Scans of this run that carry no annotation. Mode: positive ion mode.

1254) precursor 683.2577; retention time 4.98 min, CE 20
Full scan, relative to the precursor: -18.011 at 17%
89.0595	96
103.0750	40
133.0855	75
147.1003	41
153.0654	31
177.1097	25
205.1442	22
333.1446	37
461.1518	28
529.2039	38
547.2213	23
629.2240	38
647.2336	29
663.4520	29
664.4564	44
683.2543	100

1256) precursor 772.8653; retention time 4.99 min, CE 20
73.0276	14
87.0430	14
87.0804	19
89.0596	76
101.0604	16
101.0955	17
103.0756	44
133.0854	70
147.1013	32
159.1353	18
177.1109	24
191.1259	26
583.2546	100
584.2633	29
585.2593	13

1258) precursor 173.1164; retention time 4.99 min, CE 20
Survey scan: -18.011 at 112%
95.0846	100

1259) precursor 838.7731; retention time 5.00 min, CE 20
89.0599	100
101.0594	26
101.0957	38
103.0757	75
133.0850	78
147.1009	45
177.1112	34
191.1266	38
496.3368	35
522.3580	68
524.3708	58

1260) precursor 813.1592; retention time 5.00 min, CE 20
87.0437	10
87.0806	11
89.0596	43
101.0965	12
103.0749	22
131.1061	12
133.0861	32
147.1017	21
153.0652	12
177.1125	14
184.0707	11
191.1281	14
496.3409	100
497.3405	26

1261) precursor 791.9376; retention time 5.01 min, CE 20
73.0651	13
87.0439	21
87.0795	18
89.0596	71
101.0596	21
101.0964	13
103.0754	43
129.0906	13
133.0849	43
145.1210	15
147.1011	21
159.1369	18
177.1113	13
191.1261	22
496.3391	100
643.1487	13

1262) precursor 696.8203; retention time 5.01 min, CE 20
89.0596	100
101.0599	22
103.0754	48
133.0850	85
147.1009	23
191.1257	22

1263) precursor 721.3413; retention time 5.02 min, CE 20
87.0434	23
89.0598	100
103.0756	52
115.1116	19
133.0855	77
145.1206	19
147.1006	50
177.1096	25
191.1252	29

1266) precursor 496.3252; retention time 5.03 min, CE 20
86.0962	3
104.1068	67
105.1100	4
184.0722	100
185.0759	5
478.3286	6

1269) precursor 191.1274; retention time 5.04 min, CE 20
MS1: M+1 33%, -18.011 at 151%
67.0533	18
71.0494	32
93.0699	21
95.0856	100
109.1008	26
119.0851	18
137.0957	37

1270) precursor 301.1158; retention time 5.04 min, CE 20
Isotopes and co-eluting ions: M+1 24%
255.1116	100

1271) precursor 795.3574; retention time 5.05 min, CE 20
87.0440	7
87.0801	6
89.0596	21
101.0588	5
103.0757	14
115.1122	7
117.0912	5
133.0853	23
147.1001	10
159.1360	5
177.1107	7
191.1261	6
496.3398	100
497.3418	28
643.1633	5

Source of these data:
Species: Homo sapiens
Mass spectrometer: Bruker Impact II QqTOF
Method: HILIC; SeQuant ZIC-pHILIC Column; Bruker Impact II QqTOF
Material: serum
Clinical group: decompensated NAFLD-related cirrhosis
This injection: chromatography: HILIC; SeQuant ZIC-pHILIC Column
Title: Cirrhosis-related metabolomics study
Repository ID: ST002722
